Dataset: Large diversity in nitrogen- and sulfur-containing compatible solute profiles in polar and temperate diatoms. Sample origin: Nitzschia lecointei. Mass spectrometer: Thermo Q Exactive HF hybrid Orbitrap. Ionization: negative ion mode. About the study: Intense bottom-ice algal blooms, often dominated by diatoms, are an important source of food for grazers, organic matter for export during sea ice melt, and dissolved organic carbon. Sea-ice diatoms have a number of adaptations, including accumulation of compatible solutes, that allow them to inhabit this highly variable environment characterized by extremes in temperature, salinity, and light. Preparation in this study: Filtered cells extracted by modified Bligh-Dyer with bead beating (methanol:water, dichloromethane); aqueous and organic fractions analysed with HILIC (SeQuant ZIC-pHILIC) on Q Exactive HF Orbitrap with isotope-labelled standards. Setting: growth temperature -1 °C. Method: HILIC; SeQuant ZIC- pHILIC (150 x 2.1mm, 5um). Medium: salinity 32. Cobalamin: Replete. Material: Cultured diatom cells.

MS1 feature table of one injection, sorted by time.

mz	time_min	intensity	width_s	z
110.035	11.74	2.7e5	7	-
198.078	11.74	2.0e5	5	-
124.051	11.74	1.9e5	6	-
65.013	11.76	6.2e5	4	-
143.107	11.76	1.2e5	24	-
152.046	11.76	1.2e5	6	-
111.019	11.76	1.1e5	4	-
341.109	11.77	1.7e5	18	-
72.008	11.77	1.1e5	11	-
339.904	11.79	1.9e5	54	-
133.026	11.79	9.7e4	12	-
155.001	11.80	4.0e5	5	-
474.147	11.80	3.6e5	20	-
61.004	11.80	2.7e5	25	-
214.081	11.80	2.4e5	10	-
287.037	11.80	1.4e5	20	-
283.637	11.80	9.9e4	29	-
77.053	11.82	6.5e5	9	-
120.037	11.82	1.4e5	13	-
170.009	11.83	1.7e5	12	-
130.040	11.85	6.0e5	6	-
105.045	11.85	4.7e5	4	-
92.024	11.85	4.4e5	4	-
73.028	11.85	3.2e5	15	-
61.027	11.85	3.0e5	46	-
61.037	11.85	1.3e5	6	-
99.008	11.85	9.4e4	6	-
154.011	11.86	4.7e5	30	-
181.014	11.86	2.6e5	12	-
195.029	11.86	2.4e5	10	-
173.011	11.86	1.3e5	14	-
113.023	11.89	1.9e5	50	-
120.056	11.92	5.9e5	7	-
105.045	11.92	5.9e5	4	-
131.035	11.92	4.5e5	8	-
171.067	11.92	4.0e5	9	-
60.957	11.92	2.6e5	10	-
160.051	11.92	1.6e5	5	-
190.073	11.92	1.4e5	10	-
108.019	11.92	1.1e5	8	-
144.056	11.94	1.9e5	17	-
173.046	11.94	1.4e5	7	-
111.055	11.94	1.3e5	11	-
235.954	11.94	9.2e4	5	-
60.869	11.96	4.3e5	12	-
213.073	11.96	2.5e5	10	-
88.003	11.96	1.2e5	8	-
115.039	11.97	1.5e5	53	-
148.952	11.97	9.1e4	9	-
172.957	12.00	4.5e5	49	-
404.105	12.00	1.4e5	10	-
76.990	12.00	1.3e5	36	-
440.110	12.00	1.3e5	6	-
103.003	12.00	1.0e5	7	-
154.947	12.02	2.6e5	28	-
164.035	12.02	1.1e5	8	-
389.079	12.05	1.9e5	16	-
194.004	12.05	1.3e5	22	-
155.001	12.05	1.3e5	22	-
206.163	12.05	1.2e5	13	-
132.983	12.08	1.0e5	13	-
148.051	12.12	6.3e5	7	-
92.024	12.12	6.2e5	4	-
136.051	12.12	5.7e5	7	-
82.040	12.12	5.5e5	8	-
105.045	12.12	5.2e5	5	-
134.035	12.12	4.7e5	5	-
82.029	12.12	4.1e5	7	-
122.035	12.12	3.2e5	4	-
214.080	12.12	2.6e5	39	-
138.066	12.12	2.5e5	22	-
193.035	12.12	2.4e5	19	-
162.066	12.12	2.3e5	15	-
121.040	12.12	1.6e5	15	-
125.035	12.12	1.2e5	6	-
606.074	12.13	1.2e5	6	-
121.028	12.15	5.2e5	14	-
111.019	12.15	1.3e5	6	-
61.115	12.16	4.8e5	6	-
60.869	12.18	5.1e5	21	-
297.046	12.18	1.3e5	11	-
87.019	12.18	1.2e5	13	-
114.055	12.18	1.1e5	18	-
122.967	12.18	1.0e5	11	-
148.952	12.18	9.7e4	8	-
229.048	12.20	6.0e5	12	-
130.040	12.20	5.1e5	4	-
131.035	12.20	4.8e5	5	-
387.151	12.20	3.2e5	9	-
231.045	12.20	2.3e5	12	-
255.034	12.20	1.7e5	15	-
80.916	12.20	1.6e5	18	-
144.056	12.20	1.6e5	12	-
171.011	12.20	1.5e5	52	-
215.053	12.21	2.3e5	12	-
139.039	12.21	1.5e5	13	-
143.107	12.21	1.2e5	16	-
60.983	12.23	7.0e5	8	-
256.068	12.23	3.3e5	12	-
233.052	12.23	2.3e5	14	-
227.431	12.23	2.1e5	21	-
235.028	12.23	9.2e4	7	-
164.035	12.23	7.9e4	4	-
60.974	12.25	1.8e5	13	-
399.046	12.25	1.5e5	12	-
61.027	12.26	3.5e5	23	-
124.051	12.26	2.9e5	14	-
108.019	12.26	2.1e5	7	-
75.993	12.26	1.2e5	12	-
78.958	12.26	9.8e4	10	-
194.905	12.28	2.6e5	62	-
227.435	12.29	1.5e5	10	-
103.003	12.34	3.2e5	12	-
146.024	12.34	1.0e5	8	-
168.042	12.36	1.2e5	13	-
155.001	12.37	6.7e5	6	-
112.998	12.37	1.4e5	29	-
283.637	12.37	1.2e5	9	-
122.967	12.37	1.1e5	10	-
61.115	12.41	5.2e5	30	-
136.050	12.41	2.9e5	6	-
85.028	12.42	1.1e5	5	-
114.935	12.44	1.8e5	13	-
148.961	12.44	1.0e5	19	-
320.140	12.46	1.2e5	6	-
61.002	12.47	4.8e5	5	-
60.979	12.47	1.7e5	4	-
65.013	12.49	6.6e5	4	-
68.013	12.49	6.3e5	12	-
148.051	12.49	5.6e5	10	-
82.040	12.49	4.8e5	5	-
159.067	12.49	3.1e5	12	-
110.035	12.49	2.6e5	14	-
161.045	12.49	1.7e5	18	-
72.008	12.49	1.0e5	6	-
283.042	12.50	1.1e5	11	-
60.869	12.52	5.2e5	12	-
172.976	12.52	1.3e5	11	-
261.073	12.53	3.6e5	11	-
130.040	12.55	4.4e5	11	-
157.051	12.55	3.8e5	6	-
503.162	12.55	3.7e5	30	-
90.009	12.55	2.3e5	10	-
180.957	12.55	1.9e5	40	-
140.965	12.55	1.9e5	49	-
190.073	12.55	1.4e5	14	-
135.055	12.55	1.4e5	13	-
162.959	12.55	1.1e5	8	-
120.056	12.56	6.2e5	5	-
121.051	12.56	5.7e5	5	-
131.035	12.56	5.7e5	12	-
105.045	12.56	5.4e5	5	-
171.067	12.56	5.2e5	9	-
163.062	12.56	4.9e5	4	-
118.040	12.56	4.8e5	5	-
133.051	12.56	4.3e5	12	-
82.029	12.56	3.9e5	10	-
123.055	12.56	3.8e5	12	-
122.035	12.56	3.7e5	5	-
134.035	12.56	3.7e5	17	-
147.067	12.56	3.4e5	6	-
144.056	12.56	2.2e5	10	-
96.056	12.56	1.8e5	11	-
116.024	12.56	1.8e5	6	-
121.040	12.56	1.7e5	16	-
177.078	12.56	1.6e5	14	-
125.035	12.56	1.4e5	13	-
108.019	12.56	1.1e5	8	-
227.433	12.58	2.0e5	14	-
100.039	12.58	1.1e5	9	-
61.017	12.60	6.7e5	9	-
61.017	12.61	4.1e5	27	-
333.060	12.63	6.6e5	11	-
60.979	12.63	3.3e5	11	-
61.004	12.63	3.2e5	15	-
61.005	12.63	2.8e5	16	-
112.998	12.63	1.4e5	12	-
60.979	12.65	2.8e5	9	-
60.869	12.66	4.6e5	16	-
200.986	12.66	4.5e5	11	-
80.011	12.66	1.5e5	11	-
147.029	12.66	9.7e4	8	-
156.942	12.68	1.4e5	36	-
61.009	12.68	1.4e5	6	-
74.993	12.69	7.3e5	106	-
100.985	12.69	2.3e5	25	-
76.990	12.69	1.7e5	10	-
322.045	12.71	1.6e5	12	-
85.028	12.71	1.0e5	13	-
243.049	12.73	4.4e5	13	-
134.046	12.73	1.9e5	17	-
114.935	12.73	1.5e5	7	-
90.970	12.74	6.4e5	92	-
60.957	12.74	3.4e5	113	-
261.060	12.76	5.9e5	12	-
339.904	12.76	1.3e5	13	-
75.993	12.76	1.1e5	28	-
260.063	12.78	2.9e5	11	-
242.052	12.79	2.1e5	14	-
214.080	12.79	2.0e5	17	-
177.078	12.79	1.9e5	8	-
346.056	12.79	1.5e5	34	-
89.023	12.79	8.5e4	11	-
87.019	12.82	2.0e5	5	-
111.019	12.82	1.5e5	15	-
80.011	12.82	1.2e5	8	-
73.028	12.82	1.0e5	9	-
136.939	12.84	8.2e4	10	-
122.035	12.88	3.9e5	9	-
99.019	12.88	2.5e5	38	-
214.081	12.88	2.3e5	9	-
61.115	12.91	5.1e5	14	-
451.123	12.91	5.0e5	7	-
60.957	12.91	3.1e5	27	-
60.980	12.91	2.1e5	5	-
237.124	12.91	2.1e5	57	-
437.114	12.91	1.6e5	10	-
453.120	12.91	1.4e5	6	-
168.981	12.91	1.2e5	7	-
132.029	12.93	4.1e5	24	-
437.129	12.93	3.3e5	10	-
533.082	12.93	1.9e5	9	-
131.035	12.95	6.7e5	6	-
120.056	12.95	6.0e5	6	-
121.051	12.95	5.5e5	6	-
171.067	12.95	4.3e5	7	-
61.027	12.95	2.8e5	13	-
146.071	12.95	2.6e5	9	-
565.049	12.95	1.7e5	12	-
61.010	12.95	1.3e5	23	-
89.013	12.95	1.2e5	10	-
119.024	12.95	1.2e5	4	-
136.051	12.96	7.4e5	4	-
105.045	12.96	7.4e5	5	-
92.024	12.96	7.3e5	6	-
148.051	12.96	7.1e5	6	-
122.035	12.96	6.7e5	4	-
163.062	12.96	6.6e5	6	-
157.051	12.96	6.3e5	5	-
82.040	12.96	6.3e5	5	-
134.035	12.96	6.2e5	6	-
130.040	12.96	6.0e5	7	-
118.040	12.96	5.8e5	6	-
159.067	12.96	5.4e5	5	-
82.029	12.96	5.4e5	15	-
133.051	12.96	4.8e5	7	-
107.024	12.96	4.8e5	6	-
123.055	12.96	4.7e5	12	-
186.078	12.96	4.6e5	7	-
66.009	12.96	4.5e5	8	-
138.066	12.96	4.5e5	4	-
175.062	12.96	4.3e5	5	-
241.012	12.96	4.1e5	10	-
110.035	12.96	3.9e5	14	-
147.067	12.96	3.8e5	7	-
95.024	12.96	3.7e5	6	-
121.040	12.96	3.6e5	4	-
124.051	12.96	3.2e5	13	-
90.009	12.96	3.2e5	8	-
149.046	12.96	3.1e5	11	-
162.066	12.96	3.1e5	7	-
198.078	12.96	2.8e5	5	-
114.019	12.96	2.7e5	10	-
189.078	12.96	2.6e5	14	-
96.056	12.96	2.5e5	7	-
144.056	12.96	2.3e5	6	-
111.019	12.96	2.3e5	9	-
97.040	12.96	2.2e5	18	-
161.046	12.96	2.1e5	7	-
108.056	12.96	2.1e5	5	-
96.008	12.96	2.0e5	24	-
125.035	12.96	1.9e5	18	-
93.008	12.96	1.9e5	7	-
190.073	12.96	1.8e5	17	-
216.089	12.96	1.7e5	8	-
112.039	12.96	9.9e4	7	-
94.029	12.96	9.0e4	7	-
116.933	12.98	1.3e5	17	-
76.990	12.99	9.5e4	6	-
179.056	13.01	2.8e5	9	-
91.021	13.02	9.4e4	6	-
426.023	13.04	1.6e5	24	-
61.017	13.05	3.2e5	6	-
72.008	13.05	1.3e5	7	-
339.904	13.05	1.1e5	7	-
72.992	13.05	9.3e4	6	-
118.941	13.08	4.1e5	12	-
65.997	13.08	2.2e5	11	-
115.003	13.08	1.4e5	5	-
152.917	13.08	1.1e5	11	-
168.981	13.08	8.6e4	5	-
60.979	13.10	3.1e5	25	-
665.216	13.10	1.8e5	29	-
216.897	13.10	1.1e5	4	-
137.940	13.10	9.2e4	11	-
189.040	13.11	1.7e5	9	-
171.011	13.11	1.1e5	14	-
61.115	13.13	4.6e5	5	-
191.019	13.14	2.2e5	16	-
196.923	13.14	1.7e5	6	-
60.974	13.14	1.5e5	14	-
120.056	13.16	7.1e5	7	-
174.937	13.16	6.8e5	8	-
118.040	13.16	5.7e5	4	-
90.009	13.16	3.6e5	7	-
175.062	13.16	2.8e5	11	-
273.157	13.16	2.7e5	12	-
252.915	13.16	2.5e5	10	-
101.060	13.16	1.3e5	15	-
60.869	13.17	5.6e5	41	-
149.008	13.17	5.6e5	16	-
138.066	13.17	1.3e5	6	-
214.081	13.19	2.4e5	25	-
61.004	13.20	6.7e5	6	-
799.269	13.20	1.8e5	4	-
108.019	13.20	1.7e5	13	-
118.997	13.20	1.3e5	11	-
223.025	13.20	1.1e5	10	-
85.028	13.20	1.0e5	5	-
603.334	13.22	5.7e5	10	1
323.133	13.22	2.8e5	13	-
61.027	13.22	2.8e5	12	-
701.302	13.22	2.7e5	10	-
114.935	13.22	1.8e5	39	-
114.019	13.22	1.7e5	14	-
81.045	13.23	3.6e5	10	-
60.974	13.23	1.5e5	23	-
97.040	13.23	1.5e5	13	-
141.000	13.25	1.5e5	24	-
115.075	13.25	6.9e4	13	-
323.145	13.26	3.9e5	16	-
61.017	13.28	7.2e5	6	-
190.073	13.28	1.3e5	8	-
142.972	13.29	5.6e5	10	-
143.107	13.29	1.0e5	14	-
259.141	13.31	3.6e5	11	-
97.979	13.31	3.0e5	7	-
92.049	13.31	2.2e5	10	-
139.973	13.31	1.8e5	8	-
142.981	13.31	1.5e5	8	-
125.035	13.32	1.4e5	14	-
138.970	13.34	2.4e5	22	-
117.018	13.34	1.5e5	17	-
339.904	13.34	1.0e5	7	-
121.051	13.35	4.8e5	5	-
367.036	13.35	2.2e5	6	-
173.046	13.35	1.7e5	9	-
429.222	13.37	2.0e5	6	-
238.945	13.37	2.0e5	4	-
259.023	13.38	3.9e5	8	-
362.051	13.38	1.5e5	6	-
61.017	13.40	5.2e5	12	-
82.029	13.43	5.5e5	9	-
136.051	13.43	4.1e5	20	-
111.055	13.43	3.1e5	11	-
84.008	13.46	2.8e5	13	-
100.959	13.48	7.0e5	14	-
95.951	13.48	4.7e5	9	-
96.888	13.48	4.2e5	18	-
213.073	13.48	3.6e5	21	-
81.045	13.48	3.3e5	11	-
96.983	13.49	6.6e5	5	-
198.927	13.49	4.0e5	15	-
254.894	13.51	3.2e5	26	-
131.035	13.52	5.8e5	9	-
81.952	13.54	6.4e5	14	-
314.876	13.54	5.2e5	14	-
218.905	13.54	4.3e5	17	-
96.870	13.55	7.4e5	12	-
97.047	13.55	4.1e5	17	-
61.036	13.55	3.5e5	28	-
60.947	13.57	4.0e5	25	-
178.912	13.57	2.6e5	11	-
227.434	13.59	5.1e5	15	-
137.940	13.59	2.5e5	9	-
71.013	13.59	2.5e5	7	-
315.865	13.60	4.8e5	13	-
132.029	13.62	5.7e5	21	-
236.884	13.62	3.7e5	26	-
96.713	13.65	4.6e5	6	-
95.951	13.66	2.7e5	9	-
84.008	13.66	2.3e5	21	-
283.265	13.68	2.7e5	14	-
61.017	13.70	6.0e5	11	-
227.430	13.70	3.4e5	10	-
152.917	13.71	4.3e5	27	-
148.051	13.73	6.8e5	8	-
82.029	13.73	6.3e5	8	-
105.045	13.73	4.5e5	5	-
81.045	13.73	4.4e5	12	-
163.062	13.73	4.0e5	6	-
95.024	13.73	2.4e5	9	-
125.035	13.73	2.2e5	8	-
117.018	13.76	1.4e5	6	-
61.027	13.78	3.6e5	39	-
287.147	13.78	1.9e5	13	-
114.935	13.79	1.6e5	14	-
175.062	13.81	2.1e5	8	-
60.979	13.83	2.6e5	24	-
61.027	13.83	2.6e5	8	-
